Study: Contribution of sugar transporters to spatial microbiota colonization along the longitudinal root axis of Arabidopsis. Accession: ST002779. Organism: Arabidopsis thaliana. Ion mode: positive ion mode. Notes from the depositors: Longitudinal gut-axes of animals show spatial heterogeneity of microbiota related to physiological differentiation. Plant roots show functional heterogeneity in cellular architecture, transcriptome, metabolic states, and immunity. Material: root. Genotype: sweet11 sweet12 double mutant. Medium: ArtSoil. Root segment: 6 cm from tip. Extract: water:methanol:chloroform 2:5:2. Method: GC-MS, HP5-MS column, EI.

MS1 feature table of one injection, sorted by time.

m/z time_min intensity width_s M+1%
158.0 21.95 1.9e3 3 -
301.0 21.95 1.9e3 2 25
201.0 21.95 1.8e3 2 -
151.0 21.95 1.7e3 5 -
331.1 21.95 1.2e4 2 36
236.1 21.95 5.3e3 2 -
257.1 21.95 4.5e3 2 25
251.0 21.95 3.3e3 2 -
247.1 21.95 3.2e3 2 20
223.0 21.95 3.0e3 2 -
162.0 21.95 2.7e3 2 -
291.1 21.95 2.7e3 2 -
345.1 21.95 2.2e3 2 -
153.0 21.95 2.2e3 1 -
199.0 21.95 2.1e3 2 23
141.1 21.95 1.9e3 2 -
344.1 21.99 2.2e3 2 -
230.1 21.99 8.5e3 2 -
318.1 21.99 6.8e3 2 -
293.1 21.99 5.2e3 2 -
306.1 21.99 3.6e3 2 -
320.1 21.99 2.2e3 2 -
523.3 21.99 2.1e3 2 52
433.2 22.00 7.9e3 2 40
305.1 22.00 7.8e3 2 -
319.1 22.00 5.8e3 2 -
291.1 22.00 2.4e3 2 -
435.2 22.00 2.4e3 2 28
345.1 22.00 2.2e3 2 -
354.2 22.15 1.4e4 2 -
169.0 22.15 3.8e3 2 -
271.1 22.15 3.7e3 2 -
219.1 22.15 3.6e3 3 -
243.1 22.15 3.4e3 2 -
450.2 22.15 3.0e3 2 -
157.0 22.15 1.8e3 5 -
285.0 22.15 1.8e3 2 -
361.2 22.15 7.9e3 2 39
324.9 22.15 5.1e3 2 31
280.0 22.15 2.3e3 2 -
266.0 22.15 2.2e3 3 -
340.0 22.15 2.0e3 2 -
319.1 22.15 2.0e3 2 -
150.0 22.15 1.8e3 6 -
203.0 22.15 1.7e3 5 -
327.0 22.15 9.3e3 3 35
415.0 22.15 7.5e3 2 44
401.0 22.15 7.3e3 2 35
505.1 22.15 7.3e3 2 40
265.0 22.15 6.5e3 2 -
205.0 22.15 5.7e3 2 -
339.1 22.15 4.8e3 2 -
206.1 22.15 3.4e3 1 -
145.1 22.15 3.3e3 2 -
417.0 22.15 2.4e3 2 36
235.0 22.15 2.4e3 2 -
461.0 22.15 2.3e3 2 45
413.0 22.15 1.9e3 2 -
353.0 22.15 1.8e3 2 -
369.1 22.16 1.3e4 2 39
267.0 22.16 1.1e4 2 -
268.0 22.16 3.9e3 2 -
399.0 22.16 3.0e3 2 -
403.0 22.16 3.0e3 2 36
489.1 22.16 2.7e3 2 35
577.2 22.16 2.3e3 2 55
475.0 22.16 2.1e3 2 -
279.1 22.16 4.7e3 2 -
405.0 22.16 2.5e3 200 -
97.0 22.17 3.8e3 53 -
559.2 22.19 1.7e3 2 51
315.0 22.19 2.1e3 4 -
82.0 22.19 1.6e3 16 -
315.1 22.40 2.4e3 3 -
455.4 22.54 2.2e3 2 40
296.1 22.55 1.9e3 2 -
221.1 22.56 8.2e3 3 25
369.1 22.56 2.7e3 2 -
295.1 22.56 4.1e3 2 -
134.0 22.67 4.8e3 2 -
105.0 22.68 3.2e3 3 -
119.0 22.68 6.3e3 3 -
169.1 22.75 4.4e3 2 18
361.2 22.75 1.3e4 2 31
264.1 22.75 5.9e3 2 -
204.1 22.75 3.8e3 4 -
232.0 22.75 2.4e3 2 -
189.0 22.75 2.3e3 4 -
305.1 22.75 1.9e3 2 -
218.1 22.75 7.4e3 3 -
129.0 22.75 5.9e3 2 -
243.1 22.75 4.2e3 2 26
271.1 22.75 3.8e3 2 28
245.1 22.75 1.7e3 2 -
257.0 22.75 1.6e3 4 -
219.1 22.76 3.7e3 3 -
450.2 22.76 1.8e3 2 -
89.0 22.76 1.7e3 58 -
82.0 22.87 1.6e3 39 -
415.0 22.88 5.7e3 2 40
370.1 22.88 3.3e3 2 -
371.0 22.88 2.2e3 2 26
339.0 22.88 2.1e3 2 -
341.0 22.88 1.4e4 2 36
267.0 22.88 8.6e3 3 31
505.1 22.88 4.8e3 2 33
205.0 22.88 3.6e3 3 -
325.0 22.88 3.2e3 3 -
399.0 22.88 2.3e3 2 38
145.0 22.88 2.2e3 2 -
503.2 22.88 1.2e4 2 52
369.1 22.88 8.0e3 2 -
343.0 22.88 4.4e3 3 32
279.0 22.88 3.1e3 2 -
401.0 22.89 4.8e3 2 43
323.0 23.06 1.6e3 2 -
482.4 23.14 2.6e3 2 40
297.1 23.20 7.8e3 2 29
232.0 23.21 3.2e3 2 -
157.1 23.32 2.3e3 3 -
105.0 23.32 4.8e3 3 -
163.0 23.32 4.3e3 4 -
143.0 23.32 3.4e3 2 -
213.1 23.32 2.5e3 2 -
203.1 23.32 2.3e3 3 -
215.1 23.32 1.8e3 2 -
106.0 23.32 1.6e3 3 -
367.3 23.32 6.2e3 2 31
109.1 23.32 4.6e3 3 -
159.1 23.32 4.4e3 2 -
342.2 23.32 4.4e3 2 -
160.1 23.32 3.4e3 2 -
261.2 23.32 3.3e3 2 21
146.0 23.32 2.1e3 3 -
125.1 23.32 2.0e3 5 -
457.4 23.32 2.0e3 2 38
175.1 23.32 1.9e3 3 -
129.0 23.33 1.5e4 2 -
343.3 23.33 1.4e4 2 31
382.4 23.33 1.3e4 2 36
95.1 23.33 6.5e3 2 -
472.4 23.33 6.0e3 2 40
145.1 23.33 5.8e3 2 -
121.1 23.33 5.7e3 2 -
107.1 23.33 5.1e3 2 -
91.0 23.33 4.3e3 3 -
130.1 23.33 3.3e3 3 -
93.0 23.33 3.1e3 3 -
120.0 23.33 2.7e3 3 -
189.0 23.33 2.7e3 3 -
123.0 23.33 2.4e3 3 -
137.0 23.33 2.3e3 3 -
315.1 23.33 2.3e3 4 -
151.0 23.33 1.9e3 4 -
255.1 23.33 5.4e3 3 20
81.1 23.33 5.2e3 3 -
161.1 23.33 4.0e3 2 -
173.1 23.33 2.2e3 2 -
155.0 23.33 1.9e3 3 -
222.1 23.38 2.2e3 3 -
295.1 23.39 3.8e3 2 -
369.1 23.39 2.3e3 2 -
221.1 23.39 7.0e3 3 -
204.1 23.41 3.6e3 9 -
174.1 23.51 1.7e3 2 -
105.0 23.52 8.5e3 2 -
93.0 23.52 6.5e3 2 -
91.1 23.52 6.3e3 3 -
130.1 23.52 5.4e3 2 -
173.1 23.52 5.2e3 2 -
254.0 23.52 5.2e3 4 -
155.1 23.52 4.0e3 2 -
158.1 23.52 3.5e3 2 -
239.1 23.52 3.4e3 4 -
197.1 23.52 3.2e3 3 -
156.0 23.52 2.6e3 7 -
229.1 23.52 2.4e3 2 -
70.0 23.52 1.9e3 4 -
284.1 23.52 1.8e3 3 -
69.1 23.52 1.5e4 3 -
81.1 23.52 1.4e4 2 -
159.1 23.52 1.1e4 2 -
145.1 23.52 1.0e4 2 -
97.1 23.52 9.2e3 2 14
135.1 23.52 8.8e3 4 -
131.0 23.52 8.7e3 2 -
107.1 23.52 8.6e3 2 -
351.3 23.52 7.8e3 2 -
139.1 23.52 7.0e3 2 16
379.3 23.52 6.8e3 2 38
161.1 23.52 6.4e3 2 -
143.1 23.52 6.1e3 2 -
109.1 23.52 5.9e3 3 -
215.1 23.52 5.5e3 2 -
117.0 23.52 4.8e3 4 -
199.1 23.52 4.0e3 2 -
271.2 23.52 3.9e3 2 29
344.2 23.52 3.6e3 2 -
189.1 23.52 3.4e3 3 -
352.3 23.52 3.2e3 2 -
241.1 23.52 3.2e3 2 -
160.1 23.52 3.2e3 2 -
137.1 23.52 3.0e3 3 -
185.1 23.52 2.9e3 2 -
132.0 23.52 2.8e3 3 -
169.0 23.52 2.8e3 2 -
187.1 23.52 2.8e3 2 -
227.1 23.52 2.6e3 2 -
214.1 23.52 2.6e3 2 -
201.1 23.52 2.5e3 2 -
175.1 23.52 2.3e3 2 -
151.1 23.52 2.3e3 3 -
82.1 23.52 2.3e3 4 -
108.0 23.52 2.0e3 3 -
295.1 23.52 1.9e3 3 -
183.0 23.52 1.9e3 3 -
196.0 23.52 1.9e3 2 -
216.1 23.52 1.8e3 2 -
353.3 23.52 1.8e3 2 -
94.0 23.52 1.8e3 3 -
212.1 23.52 1.6e3 2 -
119.0 23.52 1.0e4 3 -
95.1 23.52 9.4e3 2 -
355.2 23.52 9.4e3 2 30
213.1 23.52 7.0e3 2 -
121.1 23.52 6.1e3 2 -
157.1 23.52 5.5e3 2 -
67.0 23.52 5.3e3 2 -
343.2 23.52 4.9e3 3 -
354.3 23.52 4.9e3 2 -
71.1 23.52 4.6e3 3 -
123.0 23.52 4.6e3 2 -
211.1 23.52 3.8e3 2 -
372.3 23.52 3.7e3 2 35
171.1 23.52 3.0e3 2 -
146.1 23.52 2.9e3 2 -
228.1 23.52 2.8e3 2 -
111.0 23.52 2.7e3 6 -
469.4 23.52 2.7e3 2 46
144.0 23.52 2.3e3 2 -
122.1 23.52 2.0e3 2 -
225.1 23.52 1.9e3 2 -
203.1 23.52 1.9e3 3 -
309.2 23.52 1.8e3 2 -
273.1 23.52 1.7e3 2 -
120.1 23.53 3.6e3 2 -
134.0 23.53 3.4e3 3 -
243.1 23.53 3.3e3 2 -
106.0 23.53 2.3e3 3 -
156.1 23.53 2.2e3 2 -
240.1 23.53 1.7e3 2 -
110.1 23.53 1.7e3 3 -
178.0 23.53 1.9e3 5 -
218.1 23.67 4.8e3 3 -
205.0 23.67 3.0e3 6 -
243.0 23.67 2.7e3 3 28
393.2 23.68 1.4e4 2 43
321.1 23.68 6.3e3 2 34
129.0 23.68 5.3e3 3 -
169.0 23.68 3.8e3 2 19
271.0 23.68 3.1e3 2 28
450.2 23.68 7.4e3 2 47
361.2 23.68 7.0e3 2 -
362.1 23.68 2.8e3 2 -
320.1 23.68 1.8e3 2 -
305.1 23.68 1.7e3 3 -
232.0 23.68 4.2e3 2 -
219.0 23.68 2.7e3 4 -
206.0 23.69 1.9e3 2 -
403.0 23.70 2.1e3 4 -
145.0 23.70 1.8e3 4 -
279.1 23.70 2.3e3 3 -
503.2 23.70 7.4e3 3 -
415.0 23.70 4.4e3 3 -
504.1 23.70 4.1e3 2 -
343.0 23.70 3.9e3 4 -
324.9 23.70 2.6e3 3 -
266.0 23.70 1.6e3 4 -
295.1 23.71 1.2e4 2 32
341.0 23.71 1.1e4 3 34
431.1 23.71 7.1e3 3 29
369.1 23.71 5.8e3 2 -
401.0 23.71 4.0e3 2 39
370.1 23.71 2.6e3 2 -
280.0 23.71 1.7e3 2 -
505.1 23.71 2.6e3 3 42
339.0 23.71 1.7e3 2 32
399.0 23.71 1.6e3 3 41
371.1 23.71 1.7e3 2 -
483.4 23.74 1.9e3 2 -
126.0 23.92 2.2e3 27 -
111.1 23.92 1.5e4 2 14
171.1 23.92 9.0e3 2 -
200.1 23.92 4.1e3 2 -
116.0 23.92 3.4e3 2 -
301.2 23.92 3.2e3 2 -
142.0 23.92 2.9e3 2 -
61.0 23.92 2.3e3 3 -
170.1 23.92 1.9e3 2 -
222.1 23.92 1.8e3 3 -
123.1 23.92 1.5e4 2 17
97.1 23.92 1.5e4 2 14
203.2 23.92 1.5e4 2 -
148.1 23.92 1.5e4 3 -
146.1 23.92 1.4e4 2 -
83.1 23.92 1.4e4 2 -
67.1 23.92 1.2e4 2 -
355.3 23.92 1.1e4 2 -
303.3 23.92 9.8e3 2 28
329.3 23.92 9.4e3 2 32
162.1 23.92 9.0e3 2 -
106.1 23.92 8.6e3 2 -
122.1 23.92 7.9e3 2 -
144.1 23.92 7.9e3 2 -
108.1 23.92 7.8e3 2 -
261.2 23.92 7.8e3 2 24
229.2 23.92 7.5e3 2 -
174.1 23.92 7.4e3 2 -
165.1 23.92 7.3e3 2 18
214.1 23.92 7.1e3 2 -
99.1 23.92 6.9e3 2 13
115.0 23.92 5.9e3 3 -
273.2 23.92 5.8e3 2 -
287.2 23.92 5.7e3 2 -
274.2 23.92 5.6e3 2 -
169.1 23.92 5.5e3 2 -
179.1 23.92 5.5e3 2 -
94.1 23.92 5.5e3 2 -
302.3 23.92 5.5e3 2 -
228.2 23.92 5.4e3 2 -
395.4 23.92 5.1e3 2 -
118.1 23.92 4.9e3 2 -
92.1 23.92 4.6e3 2 -
139.1 23.92 4.4e3 2 -
204.1 23.92 4.2e3 3 -
172.1 23.92 4.2e3 2 -
216.1 23.92 3.8e3 2 -
367.3 23.92 3.7e3 2 -
186.0 23.92 3.4e3 2 -
182.1 23.92 3.3e3 2 -
89.0 23.92 3.1e3 3 -
80.0 23.92 2.9e3 2 -
353.3 23.92 2.8e3 2 -
248.2 23.92 2.4e3 2 -
243.1 23.92 2.4e3 2 -
188.1 23.92 2.3e3 3 -
168.1 23.92 2.2e3 2 -
242.2 23.92 2.1e3 2 -
194.0 23.92 2.1e3 4 -
232.1 23.92 1.9e3 3 -
68.0 23.92 1.9e3 3 -
444.3 23.92 1.8e3 2 -
220.1 23.92 1.6e3 2 -
177.1 23.93 1.4e4 2 22
175.1 23.93 1.3e4 2 -
117.1 23.93 1.2e4 2 -
155.1 23.93 1.2e4 2 -
157.1 23.93 1.1e4 2 -
189.1 23.93 1.1e4 2 23
134.1 23.93 9.7e3 2 -
199.1 23.93 9.3e3 2 -
201.1 23.93 9.2e3 2 -
137.1 23.93 9.1e3 2 -
132.1 23.93 8.8e3 2 -
158.1 23.93 8.8e3 2 -
259.2 23.93 8.2e3 2 27
185.1 23.93 8.0e3 2 -
125.1 23.93 8.0e3 2 -
247.2 23.93 7.8e3 2 -
187.1 23.93 7.3e3 2 -
245.2 23.93 7.1e3 2 25
354.3 23.93 6.9e3 2 -
197.1 23.93 6.4e3 3 -
136.1 23.93 6.0e3 2 -
227.2 23.93 5.6e3 2 -
110.1 23.93 5.5e3 2 -
241.1 23.93 5.5e3 2 -
205.1 23.93 5.2e3 2 -
234.2 23.93 5.1e3 2 -
231.2 23.93 4.8e3 2 -
233.2 23.93 4.5e3 2 -
196.1 23.93 4.5e3 2 -
181.1 23.93 4.2e3 2 -
128.1 23.93 3.6e3 3 -
202.1 23.93 3.0e3 2 -
484.4 23.93 2.9e3 3 -
345.2 23.93 2.6e3 2 -
211.1 23.93 2.5e3 3 -
239.0 23.93 2.5e3 3 -
84.1 23.93 2.4e3 2 -
167.0 23.93 2.2e3 3 -
154.1 23.93 2.0e3 4 -
198.1 23.93 2.0e3 3 -
138.1 23.93 1.9e3 3 -
180.0 23.93 1.9e3 2 -
285.1 23.93 1.7e3 3 -
291.2 23.93 1.7e3 2 29
313.1 23.93 1.6e3 3 -
152.0 23.93 1.6e3 2 -
215.2 23.93 1.3e4 2 -
